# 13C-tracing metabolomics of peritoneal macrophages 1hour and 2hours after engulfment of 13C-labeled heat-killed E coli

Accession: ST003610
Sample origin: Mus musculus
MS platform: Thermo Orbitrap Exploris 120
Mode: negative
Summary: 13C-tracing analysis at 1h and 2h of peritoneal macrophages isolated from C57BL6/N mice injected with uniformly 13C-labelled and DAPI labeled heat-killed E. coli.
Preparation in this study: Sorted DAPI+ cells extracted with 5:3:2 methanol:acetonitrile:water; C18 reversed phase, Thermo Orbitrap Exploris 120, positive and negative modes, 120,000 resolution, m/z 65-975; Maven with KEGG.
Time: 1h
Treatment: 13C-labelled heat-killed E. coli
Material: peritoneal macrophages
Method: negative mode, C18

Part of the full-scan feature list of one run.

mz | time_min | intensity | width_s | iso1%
136.892 | 3.02 | 1.0e7 | 2 | -
585.529 | 3.02 | 7.9e6 | 2 | 39
351.221 | 3.02 | 2.2e6 | 2 | 16
291.210 | 3.02 | 9.6e5 | 2 | 17
393.296 | 3.02 | 8.9e5 | 76 | -
417.341 | 3.03 | 6.5e5 | 3 | 25
92.928 | 3.03 | 6.7e5 | 3 | -
485.271 | 3.04 | 1.7e6 | 81 | -
749.532 | 3.04 | 1.6e6 | 33 | -
136.892 | 3.05 | 7.5e6 | 2 | -
367.270 | 3.05 | 1.3e6 | 3 | -
572.482 | 3.05 | 1.2e6 | 11 | 41
158.939 | 3.05 | 6.4e6 | 4 | -
114.934 | 3.05 | 2.6e6 | 3 | -
145.963 | 3.06 | 1.7e6 | 1 | -
136.892 | 3.07 | 6.8e6 | 2 | -
281.249 | 3.07 | 2.9e6 | 2 | 21
513.366 | 3.08 | 8.5e5 | 74 | -
177.913 | 3.08 | 7.0e5 | 49 | -
116.929 | 3.09 | 4.7e7 | 1 | -
145.963 | 3.09 | 2.0e6 | 6 | -
367.269 | 3.09 | 1.3e6 | 4 | -
92.928 | 3.09 | 8.0e5 | 4 | -
116.929 | 3.10 | 4.9e7 | 2 | -
136.892 | 3.10 | 6.6e6 | 3 | -
118.927 | 3.10 | 1.6e6 | 4 | -
159.939 | 3.10 | 8.3e5 | 13 | -
153.869 | 3.11 | 1.6e6 | 2 | -
155.866 | 3.14 | 1.3e6 | 26 | -
134.895 | 3.14 | 2.2e7 | 5 | -
158.939 | 3.14 | 7.5e6 | 6 | -
114.934 | 3.14 | 2.6e6 | 2 | -
136.892 | 3.15 | 6.7e6 | 1 | -
511.359 | 3.15 | 1.9e7 | 81 | -
341.174 | 3.15 | 1.1e7 | 49 | 12
748.529 | 3.15 | 3.2e6 | 32 | -
367.269 | 3.15 | 1.3e6 | 9 | -
739.512 | 3.15 | 9.1e5 | 19 | -
153.869 | 3.16 | 1.8e6 | 5 | -
159.939 | 3.16 | 1.0e6 | 26 | -
158.939 | 3.17 | 6.9e6 | 1 | -
92.928 | 3.18 | 9.9e5 | 6 | -
343.171 | 3.18 | 4.7e6 | 48 | -
738.508 | 3.18 | 1.8e6 | 19 | -
401.141 | 3.18 | 7.7e5 | 45 | 21
347.094 | 3.19 | 7.0e5 | 48 | -
158.939 | 3.19 | 7.3e6 | 1 | -
136.892 | 3.19 | 7.8e6 | 3 | -
153.869 | 3.19 | 1.8e6 | 3 | -
145.963 | 3.19 | 1.7e6 | 3 | -
134.895 | 3.21 | 2.7e7 | 10 | -
158.939 | 3.22 | 8.0e6 | 4 | -
117.929 | 3.22 | 6.5e6 | 18 | -
419.151 | 3.22 | 2.0e6 | 58 | -
136.892 | 3.22 | 7.5e6 | 1 | -
275.054 | 3.22 | 4.7e6 | 65 | 7
116.929 | 3.23 | 5.6e7 | 4 | 0
421.148 | 3.23 | 9.3e5 | 56 | -
153.869 | 3.24 | 1.9e6 | 4 | -
92.928 | 3.24 | 9.4e5 | 2 | -
112.986 | 3.24 | 8.0e5 | 7 | -
393.278 | 3.26 | 8.5e5 | 2 | 20
116.929 | 3.27 | 4.9e7 | 1 | -
367.269 | 3.27 | 1.0e6 | 6 | -
158.939 | 3.28 | 7.5e6 | 3 | -
114.934 | 3.28 | 3.1e6 | 12 | -
118.927 | 3.28 | 1.7e6 | 3 | -
513.356 | 3.28 | 1.0e6 | 69 | -
145.963 | 3.28 | 1.9e6 | 1 | -
764.524 | 3.28 | 1.0e6 | 20 | -
116.929 | 3.29 | 5.3e7 | 4 | -
153.869 | 3.29 | 1.5e6 | 1 | -
145.963 | 3.30 | 1.5e6 | 2 | -
117.929 | 3.30 | 6.2e6 | 3 | -
158.939 | 3.32 | 7.3e6 | 2 | -
153.869 | 3.32 | 1.7e6 | 2 | -
145.963 | 3.32 | 1.6e6 | 1 | -
118.927 | 3.32 | 1.5e6 | 3 | 5
116.929 | 3.34 | 5.3e7 | 4 | -
158.939 | 3.34 | 7.2e6 | 1 | -
367.269 | 3.34 | 9.8e5 | 13 | -
570.331 | 3.35 | 1.2e6 | 58 | -
145.963 | 3.36 | 1.6e6 | 2 | -
117.929 | 3.38 | 6.3e6 | 5 | -
136.892 | 3.38 | 5.9e6 | 3 | -
117.929 | 3.40 | 6.3e6 | 2 | -
145.963 | 3.40 | 1.7e6 | 3 | -
571.325 | 3.40 | 1.4e6 | 54 | -
155.866 | 3.40 | 1.2e6 | 14 | -
653.459 | 3.41 | 9.0e5 | 48 | -
116.929 | 3.42 | 5.5e7 | 2 | 0
158.939 | 3.42 | 7.0e6 | 3 | -
509.362 | 3.43 | 5.3e7 | 81 | 33
512.362 | 3.43 | 6.3e6 | 80 | -
746.513 | 3.43 | 2.0e6 | 21 | 51
116.929 | 3.45 | 5.5e7 | 1 | -
134.895 | 3.45 | 1.9e7 | 1 | -
145.963 | 3.45 | 1.8e6 | 3 | -
116.929 | 3.47 | 5.4e7 | 4 | -
136.892 | 3.47 | 6.6e6 | 3 | -
216.854 | 3.47 | 2.0e6 | 36 | -
153.869 | 3.47 | 1.6e6 | 4 | -
158.939 | 3.48 | 6.9e6 | 2 | -
118.927 | 3.48 | 1.5e6 | 1 | -
94.925 | 3.48 | 9.1e5 | 29 | -
114.934 | 3.49 | 3.0e6 | 4 | -
153.869 | 3.49 | 1.4e6 | 2 | -
369.258 | 3.49 | 1.3e6 | 81 | -
145.963 | 3.51 | 1.8e6 | 3 | -
367.269 | 3.51 | 8.2e5 | 13 | -
135.895 | 3.51 | 2.0e6 | 1 | -
153.869 | 3.51 | 1.6e6 | 2 | -
116.929 | 3.52 | 5.1e7 | 1 | -
136.892 | 3.52 | 5.9e6 | 2 | -
117.929 | 3.53 | 6.3e6 | 8 | -
92.928 | 3.54 | 1.2e6 | 20 | -
569.329 | 3.55 | 3.1e6 | 70 | -
283.264 | 3.58 | 3.8e7 | 2 | 19
134.895 | 3.58 | 2.1e7 | 8 | -
136.892 | 3.58 | 7.0e6 | 3 | -
613.560 | 3.58 | 5.2e6 | 2 | 40
379.252 | 3.58 | 2.3e6 | 3 | 19
757.657 | 3.58 | 8.1e5 | 3 | 61
116.929 | 3.59 | 5.2e7 | 3 | 0
135.895 | 3.59 | 2.4e6 | 5 | -
319.241 | 3.59 | 2.3e6 | 2 | 27
153.869 | 3.59 | 1.6e6 | 1 | -
159.939 | 3.59 | 9.1e5 | 9 | 15
523.377 | 3.59 | 6.7e5 | 40 | -
134.895 | 3.59 | 1.8e7 | 2 | -
158.939 | 3.59 | 6.8e6 | 10 | -
117.929 | 3.59 | 6.0e6 | 4 | -
94.925 | 3.59 | 9.9e5 | 3 | -
751.586 | 3.59 | 6.5e5 | 29 | -
94.925 | 3.61 | 7.9e5 | 2 | -
83.025 | 3.61 | 7.2e5 | 1 | -
135.895 | 3.62 | 1.7e6 | 3 | -
117.929 | 3.62 | 6.0e6 | 1 | -
153.869 | 3.62 | 1.6e6 | 7 | -
677.550 | 3.64 | 6.1e6 | 42 | 47
749.589 | 3.64 | 1.4e6 | 27 | 59
755.527 | 3.64 | 6.5e5 | 26 | -
367.270 | 3.66 | 8.0e5 | 4 | -
116.929 | 3.66 | 5.2e7 | 2 | -
117.929 | 3.66 | 6.0e6 | 3 | -
847.647 | 3.68 | 8.1e5 | 27 | -
377.290 | 3.68 | 7.2e5 | 6 | -
533.406 | 3.69 | 5.2e6 | 8 | 31
118.927 | 3.69 | 1.7e6 | 6 | -
94.925 | 3.69 | 9.0e5 | 4 | -
772.529 | 3.69 | 7.8e5 | 16 | 51
467.287 | 3.69 | 6.8e5 | 7 | 24
790.538 | 3.69 | 8.8e5 | 6 | 61
473.385 | 3.69 | 8.3e5 | 8 | 31
766.539 | 3.69 | 7.9e5 | 11 | 46
593.373 | 3.69 | 7.4e5 | 30 | 52
728.560 | 3.70 | 8.6e5 | 22 | 52
788.545 | 3.71 | 2.9e6 | 2 | 51
786.529 | 3.71 | 2.9e6 | 2 | 45
810.529 | 3.71 | 1.7e6 | 2 | 45
838.561 | 3.71 | 1.5e6 | 2 | 50
305.197 | 3.71 | 1.5e6 | 6 | 15
89.024 | 3.71 | 1.2e6 | 2 | -
155.002 | 3.71 | 1.0e6 | 3 | -
812.545 | 3.71 | 7.4e5 | 2 | 48
760.513 | 3.71 | 7.1e5 | 2 | 46
391.305 | 3.71 | 2.6e6 | 6 | 23
377.086 | 3.71 | 2.5e6 | 2 | 18
365.219 | 3.71 | 1.7e6 | 6 | 17
959.525 | 3.71 | 1.6e6 | 2 | 89
165.019 | 3.71 | 7.0e5 | 2 | -
519.391 | 3.72 | 3.1e6 | 5 | 38
141.017 | 3.72 | 2.7e6 | 1 | -
92.928 | 3.72 | 2.0e6 | 6 | -
94.925 | 3.72 | 1.3e6 | 2 | -
221.121 | 3.72 | 8.7e5 | 18 | 11
136.892 | 3.72 | 7.5e6 | 8 | -
145.963 | 3.72 | 1.7e6 | 6 | -
351.203 | 3.72 | 1.2e6 | 5 | 15
134.895 | 3.73 | 2.5e7 | 2 | -
132.900 | 3.73 | 1.2e6 | 7 | -
141.017 | 3.73 | 7.8e6 | 1 | 4
127.001 | 3.74 | 2.4e6 | 2 | 3
112.986 | 3.74 | 8.2e5 | 6 | -
196.902 | 3.74 | 6.6e5 | 2 | -
134.895 | 3.75 | 2.7e7 | 7 | -
116.929 | 3.75 | 6.5e6 | 2 | -
200.893 | 3.75 | 4.1e6 | 3 | -
276.875 | 3.75 | 3.5e6 | 5 | -
516.956 | 3.75 | 9.0e5 | 3 | 26
277.874 | 3.75 | 7.6e5 | 5 | -
201.893 | 3.75 | 7.0e5 | 3 | -
134.895 | 3.75 | 2.6e7 | 1 | -
118.924 | 3.75 | 3.6e6 | 1 | -
135.895 | 3.75 | 3.1e6 | 9 | 5
122.970 | 3.76 | 2.2e6 | 2 | -
239.078 | 3.76 | 2.0e6 | 16 | 9
360.839 | 3.76 | 1.8e6 | 2 | 30
96.960 | 3.76 | 1.2e6 | 2 | -
234.820 | 3.76 | 7.1e5 | 4 | -
